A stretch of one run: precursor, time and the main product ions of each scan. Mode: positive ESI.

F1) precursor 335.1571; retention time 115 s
87.989 = 21%
127.083 = 67%
186.875 = 85%
223.094 = 89%
231.951 = 94%
256.894 = 100%
275.076 = 69%
325.712 = 47%

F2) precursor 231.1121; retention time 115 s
183.024 = 91%
195.097 = 85%
209.038 = 100%
225.029 = 53%

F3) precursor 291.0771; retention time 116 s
123.042 = 35%
139.039 = 100%
147.038 = 22%
151.080 = 11%
161.068 = 14%
165.053 = 52%
169.050 = 10%
174.150 = 12%
179.070 = 21%
188.068 = 9%
205.099 = 19%
207.064 = 28%
231.066 = 11%
236.912 = 9%
249.068 = 9%
265.079 = 10%
273.066 = 13%
274.074 = 12%

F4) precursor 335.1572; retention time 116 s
157.049 = 74%
208.088 = 67%
253.101 = 100%
290.896 = 50%
296.293 = 14%
333.185 = 45%

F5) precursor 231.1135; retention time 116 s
111.120 = 85%
154.109 = 90%
167.916 = 42%
215.000 = 100%

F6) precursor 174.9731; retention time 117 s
98.057 = 17%
125.001 = 26%
154.063 = 28%
156.965 = 27%
157.999 = 17%
158.115 = 28%
174.974 = 100%

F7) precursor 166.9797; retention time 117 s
84.957 = 100%
85.965 = 60%
138.991 = 27%
144.998 = 68%
149.023 = 80%
150.911 = 17%

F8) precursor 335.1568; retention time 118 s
127.108 = 74%
240.980 = 100%
275.044 = 74%
303.047 = 82%
306.940 = 91%
315.075 = 76%

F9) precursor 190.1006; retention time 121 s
134.938 = 14%
135.032 = 6%
144.101 = 100%
155.103 = 25%
162.004 = 51%
164.022 = 29%
170.957 = 13%
172.193 = 25%
172.960 = 16%

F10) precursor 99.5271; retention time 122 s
87.002 = 94%
88.023 = 100%
96.006 = 98%

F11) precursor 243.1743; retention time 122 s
84.078 = 18%
102.089 = 100%
103.095 = 30%
119.030 = 29%
123.118 = 22%
129.103 = 23%
135.940 = 5%
152.958 = 25%
183.106 = 20%
184.144 = 28%
184.167 = 24%
201.030 = 21%
208.929 = 33%
224.163 = 22%

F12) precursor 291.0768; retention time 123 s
123.043 = 48%
127.041 = 3%
139.039 = 100%
140.041 = 6%
147.043 = 5%
148.046 = 3%
151.040 = 3%
161.062 = 3%
163.036 = 5%
165.054 = 26%
166.056 = 4%
169.048 = 4%
179.070 = 7%
189.053 = 2%
207.064 = 10%
249.077 = 4%
273.079 = 3%
275.945 = 2%

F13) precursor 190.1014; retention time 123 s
120.980 = 10%
129.051 = 6%
143.930 = 7%
143.955 = 4%
144.100 = 100%
145.116 = 10%
158.148 = 5%
170.959 = 9%
172.132 = 7%
177.106 = 2%
177.175 = 10%

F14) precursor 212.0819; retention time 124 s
95.082 = 33%
124.970 = 51%
132.953 = 11%
169.084 = 50%
171.160 = 37%
174.047 = 10%
174.995 = 100%
191.001 = 38%
192.996 = 55%
209.016 = 32%

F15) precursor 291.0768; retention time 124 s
123.043 = 40%
124.048 = 2%
139.037 = 100%
140.043 = 3%
147.044 = 9%
148.049 = 2%
151.036 = 2%
161.063 = 4%
165.053 = 28%
180.073 = 4%
207.064 = 14%
249.074 = 6%
273.073 = 4%

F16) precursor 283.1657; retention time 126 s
86.095 = 46%
89.058 = 100%
133.087 = 42%
161.093 = 35%
177.111 = 47%
178.112 = 30%
195.122 = 33%
221.170 = 33%
224.026 = 29%
225.112 = 23%
226.987 = 28%
235.045 = 23%
239.149 = 22%
241.108 = 20%
243.945 = 34%
263.005 = 23%
265.169 = 24%
265.946 = 27%

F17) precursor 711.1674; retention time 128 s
247.073 = 33%
269.048 = 33%
271.050 = 29%
276.054 = 33%
287.059 = 40%
292.095 = 40%
406.788 = 33%
409.099 = 32%
427.102 = 100%
448.870 = 32%
504.836 = 31%
536.408 = 43%
556.483 = 46%
579.143 = 56%
580.157 = 45%
623.035 = 31%
652.284 = 43%
708.529 = 30%

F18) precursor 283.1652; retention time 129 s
98.972 = 16%
110.007 = 7%
111.021 = 36%
111.116 = 24%
131.946 = 10%
133.088 = 58%
137.060 = 100%
140.067 = 31%
146.999 = 33%
183.101 = 28%
205.090 = 27%
212.065 = 43%
241.945 = 53%
252.915 = 36%
260.052 = 49%
263.907 = 64%
266.960 = 30%
267.024 = 25%

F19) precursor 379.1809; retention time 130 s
137.059 = 4%
138.051 = 5%
181.048 = 4%
199.132 = 30%
199.156 = 8%
200.137 = 13%
243.158 = 3%
261.189 = 5%
276.105 = 5%
278.118 = 6%
298.032 = 4%
317.209 = 6%
318.228 = 100%
319.226 = 16%
326.117 = 3%
346.059 = 4%
377.139 = 7%
377.246 = 4%

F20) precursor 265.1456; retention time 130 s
97.027 = 86%
129.102 = 68%
133.097 = 45%
166.080 = 100%
213.084 = 87%
219.186 = 50%
221.232 = 80%
246.164 = 79%
249.133 = 54%
258.933 = 81%

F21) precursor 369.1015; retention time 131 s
110.071 = 82%
147.064 = 41%
167.070 = 75%
233.076 = 53%
277.131 = 73%
309.096 = 100%
315.028 = 87%
321.012 = 46%
326.807 = 65%
345.107 = 61%
349.872 = 82%
367.196 = 68%

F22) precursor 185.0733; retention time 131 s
125.058 = 46%
134.071 = 6%
149.022 = 59%
153.059 = 51%
162.003 = 100%
168.005 = 35%
169.050 = 43%
175.952 = 44%
179.978 = 40%

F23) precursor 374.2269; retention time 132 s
120.079 = 9%
133.085 = 18%
149.064 = 9%
196.128 = 8%
207.119 = 16%
229.069 = 11%
241.089 = 9%
254.127 = 8%
302.854 = 8%
316.203 = 9%
325.167 = 8%
331.216 = 7%
332.153 = 10%
338.146 = 10%
338.891 = 13%
357.214 = 100%
358.222 = 27%
360.235 = 9%

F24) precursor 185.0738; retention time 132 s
95.085 = 100%
125.054 = 66%
153.048 = 69%
154.068 = 88%
159.965 = 39%
162.004 = 65%
181.975 = 98%

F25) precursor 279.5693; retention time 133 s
98.974 = 27%
112.990 = 19%
117.055 = 22%
152.022 = 20%
184.073 = 20%
185.081 = 83%
195.069 = 24%
204.043 = 20%
207.065 = 23%
219.142 = 16%
223.055 = 24%
223.142 = 18%
242.138 = 18%
243.040 = 16%
259.061 = 100%
261.103 = 19%
268.069 = 73%
271.052 = 16%

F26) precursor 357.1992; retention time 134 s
101.060 = 91%
133.088 = 41%
151.095 = 40%
157.088 = 54%
177.113 = 59%
199.147 = 51%
208.096 = 100%
233.082 = 62%
286.353 = 39%
295.178 = 39%
297.122 = 32%
311.210 = 48%
323.142 = 36%
327.170 = 32%
331.213 = 54%
338.933 = 49%
350.841 = 60%
355.287 = 53%

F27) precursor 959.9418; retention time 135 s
104.104 = 22%
163.036 = 22%
227.094 = 17%
327.986 = 18%
403.093 = 20%
407.010 = 29%
444.889 = 19%
475.847 = 21%
498.147 = 100%
498.656 = 20%
498.963 = 24%
499.163 = 15%
685.006 = 16%
725.348 = 19%
762.677 = 22%
839.645 = 26%
889.244 = 22%
922.054 = 16%

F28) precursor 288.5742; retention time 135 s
86.095 = 27%
110.983 = 31%
153.054 = 34%
157.100 = 25%
157.149 = 23%
158.999 = 24%
169.042 = 43%
175.056 = 23%
185.079 = 27%
200.999 = 24%
202.053 = 30%
216.059 = 22%
227.091 = 59%
259.055 = 23%
261.947 = 24%
266.016 = 27%
268.068 = 100%
286.081 = 26%

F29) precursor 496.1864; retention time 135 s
125.060 = 14%
151.064 = 11%
153.051 = 8%
170.053 = 9%
185.079 = 100%
197.081 = 18%
205.047 = 9%
209.082 = 8%
211.045 = 11%
227.095 = 20%
243.090 = 8%
281.095 = 20%
283.099 = 8%
299.111 = 12%
317.124 = 16%
347.135 = 25%
402.086 = 9%
453.130 = 11%

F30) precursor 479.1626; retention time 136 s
115.039 = 16%
133.046 = 18%
178.061 = 14%
182.057 = 15%
185.084 = 93%
194.059 = 15%
197.083 = 32%
203.069 = 16%
209.081 = 100%
211.084 = 15%
227.092 = 75%
228.094 = 12%
235.088 = 17%
251.095 = 23%
281.102 = 67%
299.116 = 16%
311.103 = 16%
317.124 = 12%

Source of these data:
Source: Homo sapiens
Instrument: maXis
Sample: method: C18 reverse phase, ESI positive, maXis; material: facial skin swab; extract: ethanol-water 1:1; clinical group: healthy
Data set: Shiseido skin samples
Tags: skin, beauty products
